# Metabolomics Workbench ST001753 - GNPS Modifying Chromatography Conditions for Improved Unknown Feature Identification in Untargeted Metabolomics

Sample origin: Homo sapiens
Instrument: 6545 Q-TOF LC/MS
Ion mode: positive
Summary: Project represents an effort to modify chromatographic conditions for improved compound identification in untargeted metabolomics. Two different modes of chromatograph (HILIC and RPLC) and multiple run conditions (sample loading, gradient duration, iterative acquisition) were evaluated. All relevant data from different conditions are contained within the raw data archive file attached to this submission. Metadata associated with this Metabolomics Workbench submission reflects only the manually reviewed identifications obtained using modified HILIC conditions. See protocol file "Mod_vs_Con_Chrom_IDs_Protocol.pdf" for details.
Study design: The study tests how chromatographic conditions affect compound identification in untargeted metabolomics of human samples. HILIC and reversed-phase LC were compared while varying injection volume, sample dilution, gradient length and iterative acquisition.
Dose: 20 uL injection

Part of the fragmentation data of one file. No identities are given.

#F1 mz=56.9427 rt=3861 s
55.935 100
56.050 15
56.322 1
56.942 26
56.966 9
57.052 1

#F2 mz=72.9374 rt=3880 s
44.050 10
45.034 6
55.935 99
55.955 4
72.937 100

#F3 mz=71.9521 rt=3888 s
43.054 2
44.013 7
44.050 42
44.296 2
55.935 9
55.957 7
56.050 9
57.055 5
71.952 100

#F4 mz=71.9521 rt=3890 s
40.050 2
42.035 6
44.050 75
55.935 17
55.957 6
57.057 10
71.952 100

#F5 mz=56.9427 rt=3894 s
40.026 3
41.040 7
54.937 8
56.943 100

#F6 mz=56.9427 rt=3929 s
41.039 9
56.942 100

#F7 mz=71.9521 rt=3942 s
41.038 4
42.034 8
43.018 5
43.055 4
44.050 59
55.055 3
55.935 12
55.959 21
71.952 100

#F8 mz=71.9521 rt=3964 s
42.034 13
44.050 36
55.956 7
56.049 5
71.952 100

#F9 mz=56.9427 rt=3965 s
54.935 8
56.941 100

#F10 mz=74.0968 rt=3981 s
42.034 4
44.050 29
45.034 4
45.058 10
46.066 100
46.096 4
56.935 17
74.098 27

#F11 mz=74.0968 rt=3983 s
41.958 3
42.034 7
44.050 27
45.058 8
46.066 100
49.988 4
74.096 27

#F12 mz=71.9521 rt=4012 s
40.145 2
40.179 3
44.050 72
55.935 23
55.957 4
56.049 9
57.058 8
71.952 100

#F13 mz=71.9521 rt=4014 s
44.050 40
55.054 9
55.935 10
55.958 17
56.050 13
57.056 3
71.952 100

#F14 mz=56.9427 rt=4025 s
41.039 6
56.941 100

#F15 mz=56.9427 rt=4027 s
55.935 100
55.969 1
56.050 19
56.942 24
56.965 7
57.052 2

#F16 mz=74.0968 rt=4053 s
44.050 30
45.057 11
46.065 100
47.951 3
56.935 5
74.096 21

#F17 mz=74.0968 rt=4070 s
42.034 10
44.050 34
46.029 3
46.066 100
46.263 4
56.936 7
74.097 41

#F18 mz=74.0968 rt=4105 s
42.036 4
44.050 44
46.029 8
46.065 100
55.955 4
56.934 4
58.063 5
74.096 24

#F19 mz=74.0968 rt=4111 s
42.035 7
44.050 29
45.057 9
46.065 100
74.096 27

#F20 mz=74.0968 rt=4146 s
42.036 7
44.050 67
46.037 9
46.066 100
74.096 26

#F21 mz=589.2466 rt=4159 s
86.096 5
104.107 10
235.003 10
247.952 5
277.016 14
278.993 32
280.072 5
307.027 100
308.025 9
322.012 12
353.029 30
428.138 10
429.136 5
487.211 37
488.216 8
516.222 5
518.218 5
533.219 21
543.240 9
544.227 6
544.245 6
589.246 67

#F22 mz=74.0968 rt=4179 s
42.035 14
44.050 17
46.066 100
74.096 32

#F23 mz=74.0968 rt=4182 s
44.050 27
45.058 4
46.065 100
74.097 25

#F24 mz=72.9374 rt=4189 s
44.050 6
44.997 7
45.034 14
55.053 2
55.935 72
72.937 100

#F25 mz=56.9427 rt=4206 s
41.039 4
56.942 100

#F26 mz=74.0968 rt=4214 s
42.033 6
44.050 19
45.058 5
46.066 100
56.936 5
74.096 12

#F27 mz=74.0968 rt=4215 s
44.050 52
45.057 19
46.066 100
49.988 4
56.935 5
74.097 26

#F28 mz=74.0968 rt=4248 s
44.050 18
45.058 9
46.065 100
49.986 4
74.097 32

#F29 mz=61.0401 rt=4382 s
43.030 10
44.014 100
61.040 7

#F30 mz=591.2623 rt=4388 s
86.095 6
104.106 6
235.005 9
247.953 8
277.016 12
278.995 20
279.998 3
293.956 4
307.027 100
308.025 7
322.014 6
353.032 33
489.229 41
490.233 9
491.244 4
535.235 11
545.255 16
591.262 61

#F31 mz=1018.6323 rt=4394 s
104.107 47
105.111 3
184.073 7
478.328 2
496.340 42
497.343 9
510.352 1
599.437 2
653.355 2
673.240 2
991.672 42
992.675 22
993.676 6
1000.655 2
1018.632 100

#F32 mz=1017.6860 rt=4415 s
104.107 9
105.108 1
140.071 1
184.073 7
271.180 1
356.031 1
478.329 1
496.341 12
497.339 2
522.354 14
523.354 2
544.332 1
547.333 1
625.453 1
675.236 1
710.186 1
823.428 1
901.005 1
986.377 1
999.008 1
1009.389 1
1017.686 100

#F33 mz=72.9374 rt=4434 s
44.049 3
45.034 11
55.935 99
72.937 100

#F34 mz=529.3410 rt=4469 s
44.050 8
62.060 4
104.107 4
289.178 15
307.188 100
308.191 5
388.290 5
522.356 4

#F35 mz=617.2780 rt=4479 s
86.096 11
104.108 7
217.939 3
235.006 11
247.954 10
251.001 4
277.017 15
278.995 29
293.961 3
307.026 100
308.030 4
322.014 10
323.022 3
353.033 44
515.248 28
516.250 4
544.248 6
561.251 16
562.243 4
571.270 27
617.277 82

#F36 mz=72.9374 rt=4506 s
42.040 3
43.019 4
44.051 15
44.996 2
45.034 2
55.935 57
72.937 100

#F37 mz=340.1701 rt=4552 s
76.039 19
109.982 23
127.992 18
138.012 14
141.972 42
142.007 17
155.987 100
170.002 69
184.019 22
206.038 17
206.074 15
210.032 17
212.050 14
237.056 33
238.064 48
251.072 92
252.078 46
265.088 51
279.104 15
294.181 15
306.128 23
308.141 14

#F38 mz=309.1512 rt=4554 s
83.086 6
95.083 8
122.989 13
137.005 7
146.989 10
151.020 19
154.978 9
155.986 11
163.020 10
165.037 22
168.994 9
179.050 17
193.065 9
225.059 9
237.057 9
238.063 9
266.281 12
277.198 17
279.104 6
305.118 20
307.135 100
309.150 59

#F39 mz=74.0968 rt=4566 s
43.018 6
44.050 53
45.058 9
46.066 100
74.097 22

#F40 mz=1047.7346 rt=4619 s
72.069 1
104.106 6
124.998 1
177.067 1
184.072 19
399.923 1
506.353 1
508.379 1
524.372 23
525.376 4
530.358 3
543.836 1
546.348 3
562.324 1
707.433 1
744.195 1
837.477 1
874.719 1
953.872 1
1000.691 2
1039.927 2
1047.730 100

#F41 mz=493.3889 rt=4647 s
71.086 17
81.071 38
95.086 34
97.101 16
99.080 25
119.085 20
123.117 15
133.101 17
135.116 19
141.127 18
147.116 22
189.162 16
325.252 25
331.262 28
343.262 70
359.296 30
421.347 16
439.357 62
457.366 96
458.370 20
475.378 100
476.378 19

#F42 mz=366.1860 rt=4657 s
133.982 48
141.971 48
155.986 92
170.001 54
184.019 29
196.018 19
224.049 30
236.050 20
237.057 52
238.065 68
251.073 35
263.072 29
264.080 20
275.072 43
277.089 100
278.095 36
289.089 21
291.104 52
320.198 38
330.127 26
332.144 48
334.158 59

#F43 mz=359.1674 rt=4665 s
134.988 14
137.004 12
146.989 25
149.005 16
150.984 8
161.005 11
163.021 12
165.035 8
175.020 13
179.015 8
180.995 12
183.009 8
189.035 17
191.015 33
205.031 11
209.025 13
221.025 20
227.050 10
229.066 8
341.158 12
357.150 37
359.167 100

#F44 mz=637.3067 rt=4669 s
337.023 4
393.086 4
525.179 16
581.243 100
582.244 11
637.305 98

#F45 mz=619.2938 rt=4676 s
104.107 8
235.004 6
247.950 3
277.013 14
278.994 22
280.004 7
293.958 4
307.027 96
308.025 8
322.013 10
353.030 40
517.262 48
518.259 9
519.269 3
546.262 5
563.266 27
564.272 6
573.286 19
619.293 100

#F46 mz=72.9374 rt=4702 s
42.033 6
43.029 6
44.050 8
45.034 27
55.573 3
55.935 82
57.033 4
72.937 100

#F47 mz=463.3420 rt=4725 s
57.070 4
59.049 3
67.055 3
95.085 6
97.102 3
105.069 3
205.122 3
211.130 4
239.160 61
247.166 60
248.169 3
249.146 3
265.178 6
279.229 2
317.105 3
369.269 2
383.311 2
409.311 3
410.309 3
445.335 4
445.361 3
463.337 100

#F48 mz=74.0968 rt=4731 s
42.034 3
44.050 42
46.066 100
56.936 4
74.097 17

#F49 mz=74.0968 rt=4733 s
44.050 40
46.066 100
56.935 8
74.097 12

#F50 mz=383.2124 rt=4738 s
109.982 11
113.975 11
123.997 8
127.990 12
141.971 58
142.006 11
155.987 82
170.002 100
184.018 65
198.034 57
212.049 71
226.065 61
239.072 9
240.080 40
253.088 17
254.096 30
267.104 14
268.112 11
281.120 24
296.198 8
308.145 8
311.167 8

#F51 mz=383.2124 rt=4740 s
113.976 16
123.996 12
127.991 17
140.028 7
141.971 69
142.006 11
155.987 91
170.003 100
184.018 69
198.034 70
212.049 64
226.065 55
239.073 8
240.081 50
253.088 18
254.096 29
267.105 22
268.111 18
281.119 22
296.198 7
310.160 9
311.167 10

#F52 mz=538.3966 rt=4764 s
60.081 3
67.054 4
86.096 5
95.086 5
104.107 99
124.998 3
184.073 100
258.109 4
279.229 5
355.317 3
390.342 4
484.382 4
502.395 5
503.405 6
520.374 19

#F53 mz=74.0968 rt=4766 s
42.033 4
44.050 24
45.058 5
46.065 100
49.987 3
74.097 18

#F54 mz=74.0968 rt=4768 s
42.034 4
44.050 44
45.057 10
46.066 100
49.988 4
74.097 13

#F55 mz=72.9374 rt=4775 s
42.034 3
45.034 15
45.053 3
55.935 100
55.955 4
72.937 90

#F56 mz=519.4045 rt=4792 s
81.070 24
95.085 44
97.101 15
101.059 15
104.107 16
109.100 24
111.044 32
123.117 15
137.133 20
149.131 12
184.073 16
205.157 12
221.152 12
279.233 20
293.247 15
369.278 16
371.294 12
405.300 38
455.388 12
465.373 28
483.383 41
501.392 100

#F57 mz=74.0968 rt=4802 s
42.034 8
44.050 31
45.058 7
46.065 100
74.096 15

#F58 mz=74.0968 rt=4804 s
42.034 6
44.050 22
45.058 4
46.065 100
56.935 3
74.096 24

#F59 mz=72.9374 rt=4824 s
41.025 3
41.038 5
44.049 8
44.198 2
45.034 14
45.052 2
55.935 67
72.937 100

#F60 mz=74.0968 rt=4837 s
44.050 37
46.065 100
74.097 20

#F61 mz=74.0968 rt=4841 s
42.034 4
44.050 25
46.030 4
46.066 100
74.096 13

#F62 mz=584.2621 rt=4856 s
286.131 22
297.123 9
298.127 9
299.139 96
300.142 7
584.260 100

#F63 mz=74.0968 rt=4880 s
41.958 8
42.034 4
44.050 37
46.066 100
56.935 3
74.097 26
